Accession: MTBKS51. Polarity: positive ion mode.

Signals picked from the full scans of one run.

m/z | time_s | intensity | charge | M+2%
146.166 | 42 | 1.7e2 | 1 | -
114.989 | 43 | 1.5e2 | - | -
110.003 | 43 | 7.3e2 | - | -
223.990 | 43 | 3.3e2 | - | -
111.011 | 43 | 2.6e2 | - | -
200.974 | 43 | 2.5e2 | - | -
112.008 | 43 | 2.4e2 | - | -
182.964 | 43 | 2.1e2 | - | -
198.941 | 43 | 1.7e2 | 1 | -
128.021 | 43 | 1.7e2 | - | -
263.935 | 43 | 1.6e2 | - | -
151.037 | 43 | 1.4e2 | 1 | 15
149.955 | 43 | 1.3e2 | - | -
225.989 | 43 | 1.3e2 | - | -
114.102 | 45 | 3.5e2 | - | -
131.129 | 45 | 3.1e2 | - | -
320.867 | 46 | 6.4e2 | - | -
1222.396 | 47 | 1.9e2 | - | -
1140.428 | 47 | 1.9e2 | - | -
209.011 | 47 | 1.8e2 | - | -
972.500 | 47 | 1.8e2 | - | -
290.847 | 47 | 2.8e3 | - | -
206.882 | 47 | 1.7e3 | - | -
122.923 | 47 | 9.9e2 | - | -
632.654 | 47 | 8.7e2 | - | -
716.617 | 47 | 8.5e2 | - | -
718.617 | 47 | 6.4e2 | - | -
800.580 | 47 | 5.8e2 | - | -
634.655 | 47 | 5.7e2 | - | -
464.728 | 47 | 5.5e2 | - | -
548.695 | 47 | 5.4e2 | - | -
884.544 | 47 | 4.8e2 | - | -
886.542 | 47 | 3.7e2 | - | -
970.508 | 47 | 2.9e2 | - | -
466.729 | 47 | 2.9e2 | - | -
968.509 | 47 | 2.7e2 | - | -
1138.436 | 47 | 2.4e2 | - | -
636.653 | 47 | 1.9e2 | - | -
542.732 | 48 | 1.2e3 | 1 | 57
292.848 | 48 | 1.0e3 | - | -
458.770 | 48 | 9.6e2 | - | -
208.887 | 48 | 5.4e2 | - | -
460.769 | 48 | 4.6e2 | - | -
124.924 | 48 | 2.1e2 | - | -
878.582 | 48 | 1.9e2 | - | -
374.811 | 48 | 1.8e2 | - | -
628.694 | 48 | 1.5e2 | - | -
251.030 | 48 | 1.9e3 | - | -
532.708 | 48 | 4.8e2 | - | -
418.956 | 48 | 4.4e2 | - | -
334.995 | 48 | 3.9e2 | - | -
181.962 | 49 | 7.9e2 | - | -
208.973 | 49 | 7.6e2 | - | -
112.897 | 49 | 4.2e2 | - | -
253.032 | 49 | 3.5e2 | - | -
114.895 | 49 | 2.0e2 | - | -
210.975 | 49 | 1.4e2 | - | -
213.075 | 49 | 1.1e3 | - | -
175.115 | 50 | 2.7e3 | - | -
176.124 | 50 | 4.0e2 | - | -
185.033 | 50 | 7.1e2 | - | -
139.916 | 50 | 2.1e2 | - | -
414.756 | 50 | 1.5e2 | - | -
104.101 | 51 | 6.6e2 | - | -
258.111 | 51 | 2.8e2 | - | -
174.897 | 51 | 1.5e2 | - | -
147.076 | 51 | 3.8e2 | - | -
105.113 | 51 | 1.3e2 | - | -
148.059 | 52 | 4.9e2 | - | -
219.027 | 52 | 3.4e2 | 1 | 12
159.078 | 52 | 1.6e2 | - | -
455.114 | 53 | 1.5e3 | 1 | 14
591.046 | 53 | 1.7e2 | - | -
353.085 | 54 | 3.7e2 | - | -
323.074 | 55 | 3.4e2 | - | -
517.006 | 55 | 1.9e2 | - | -
458.187 | 55 | 9.6e2 | - | -
117.072 | 55 | 3.4e2 | - | -
148.063 | 55 | 2.8e2 | - | -
382.081 | 56 | 7.1e2 | - | -
723.201 | 56 | 6.5e2 | 1 | -
383.082 | 56 | 5.0e2 | - | -
490.177 | 56 | 3.9e2 | - | -
1065.319 | 56 | 3.3e2 | - | -
783.221 | 56 | 2.9e2 | - | -
586.213 | 56 | 2.1e2 | - | -
505.178 | 56 | 1.7e2 | - | -
344.094 | 56 | 1.6e2 | - | -
1227.381 | 56 | 1.4e2 | - | -
543.133 | 56 | 1.3e3 | 1 | 15
244.092 | 56 | 7.6e2 | 1 | -
325.113 | 56 | 5.1e2 | - | -
664.122 | 56 | 3.8e2 | - | -
343.126 | 56 | 2.7e2 | - | -
127.040 | 56 | 2.4e2 | - | -
482.106 | 56 | 2.2e2 | - | -
448.168 | 56 | 2.1e2 | - | -
163.061 | 56 | 1.8e2 | - | -
145.051 | 56 | 1.8e2 | - | -
441.103 | 56 | 1.8e2 | - | -
261.036 | 56 | 1.6e2 | - | -
263.016 | 57 | 6.8e2 | 1 | 10
130.051 | 57 | 2.4e2 | - | -
652.233 | 57 | 1.7e2 | 1 | -
279.047 | 57 | 1.5e2 | - | -
104.107 | 57 | 2.2e2 | - | -
130.086 | 58 | 2.8e2 | - | -
277.035 | 60 | 1.4e2 | - | -
118.087 | 60 | 1.4e2 | - | -
318.042 | 70 | 3.5e2 | 1 | -
332.998 | 75 | 1.7e2 | - | -
118.086 | 78 | 1.9e2 | - | -
334.005 | 81 | 2.0e2 | - | -
150.059 | 85 | 1.5e2 | - | -
309.097 | 88 | 5.0e2 | - | -
308.080 | 88 | 2.0e3 | - | -
974.218 | 88 | 3.1e2 | 1 | 33
179.049 | 88 | 3.1e2 | 1 | 8
310.091 | 88 | 2.9e2 | 1 | -
705.085 | 88 | 1.7e2 | 1 | 28
482.109 | 90 | 2.6e2 | 1 | 10
664.117 | 90 | 1.6e2 | 1 | 6
1023.160 | 90 | 1.3e2 | 1 | 28
576.016 | 93 | 1.3e2 | - | -
677.078 | 95 | 1.8e2 | 1 | 33
693.045 | 95 | 1.6e2 | - | -
118.030 | 95 | 1.2e3 | 1 | 9
280.086 | 95 | 9.4e2 | 1 | -
639.124 | 95 | 6.1e2 | 1 | 19
1052.082 | 95 | 2.2e2 | 1 | -
719.082 | 95 | 1.8e2 | 1 | 32
360.044 | 96 | 3.4e2 | 1 | 13
1052.091 | 96 | 2.0e2 | 1 | 55
287.972 | 96 | 1.6e2 | - | -
332.999 | 99 | 2.4e2 | - | -
211.967 | 101 | 1.4e2 | - | -
211.964 | 101 | 1.3e2 | - | -
326.968 | 102 | 1.4e2 | - | -
228.968 | 102 | 1.3e2 | - | -
141.960 | 108 | 1.5e2 | - | -
308.086 | 113 | 2.3e2 | 1 | -
307.077 | 113 | 6.9e2 | 2 | -
613.162 | 113 | 4.8e2 | 1 | 17
484.118 | 113 | 2.8e2 | 1 | 16
182.082 | 113 | 2.4e2 | 1 | -
165.055 | 113 | 1.6e2 | - | -
355.075 | 113 | 1.4e2 | - | -
132.101 | 118 | 3.1e2 | - | -
121.065 | 120 | 2.4e2 | 1 | -
147.046 | 122 | 3.8e2 | - | -
132.101 | 123 | 3.5e2 | 1 | -
180.089 | 131 | 1.9e2 | - | -
124.040 | 131 | 1.7e2 | - | -
319.049 | 134 | 2.2e2 | 1 | 20
303.085 | 134 | 1.6e2 | - | -
229.108 | 134 | 2.3e2 | 1 | -
318.044 | 134 | 1.6e2 | - | -
145.051 | 134 | 1.4e2 | - | -
582.163 | 135 | 4.5e2 | 1 | 14
692.100 | 135 | 1.8e2 | 1 | -
132.050 | 135 | 1.4e2 | 1 | -
282.157 | 135 | 2.4e2 | - | -
538.130 | 139 | 7.5e2 | 1 | 17
209.044 | 144 | 3.3e2 | - | -
180.065 | 144 | 1.9e2 | - | -
227.077 | 144 | 1.7e2 | - | -
164.072 | 145 | 1.8e2 | - | -
210.074 | 146 | 6.8e2 | - | -
192.066 | 146 | 1.7e2 | - | -
514.157 | 146 | 1.6e2 | - | -
127.040 | 152 | 1.5e2 | - | -
461.967 | 152 | 1.3e2 | - | -
310.080 | 153 | 2.1e2 | - | -
240.049 | 153 | 5.6e2 | 1 | -
166.083 | 154 | 7.0e2 | - | -
384.116 | 159 | 2.1e2 | 1 | -
220.120 | 162 | 2.4e2 | - | -
125.024 | 165 | 2.9e2 | 1 | -
238.094 | 170 | 1.9e2 | - | -
400.148 | 170 | 1.7e2 | 1 | -
188.112 | 170 | 1.7e2 | 1 | -
192.141 | 174 | 4.4e2 | - | -
158.963 | 184 | 2.0e2 | 1 | -
392.150 | 187 | 3.5e2 | 1 | -
193.050 | 193 | 2.9e2 | - | -
191.035 | 193 | 3.2e2 | - | -
188.070 | 194 | 4.2e2 | - | -
205.099 | 194 | 2.4e2 | - | -
113.965 | 199 | 1.5e2 | - | -
467.074 | 200 | 2.2e2 | 1 | -
548.041 | 200 | 2.9e2 | - | -
414.156 | 201 | 2.5e3 | - | -
862.230 | 201 | 1.1e3 | 1 | 28
202.123 | 201 | 7.7e2 | - | -
907.282 | 201 | 5.7e2 | 1 | 36
253.113 | 201 | 4.2e2 | - | -
416.163 | 201 | 4.0e2 | - | -
381.142 | 201 | 3.7e2 | 1 | -
254.108 | 201 | 3.1e2 | - | -
494.121 | 201 | 3.0e2 | - | -
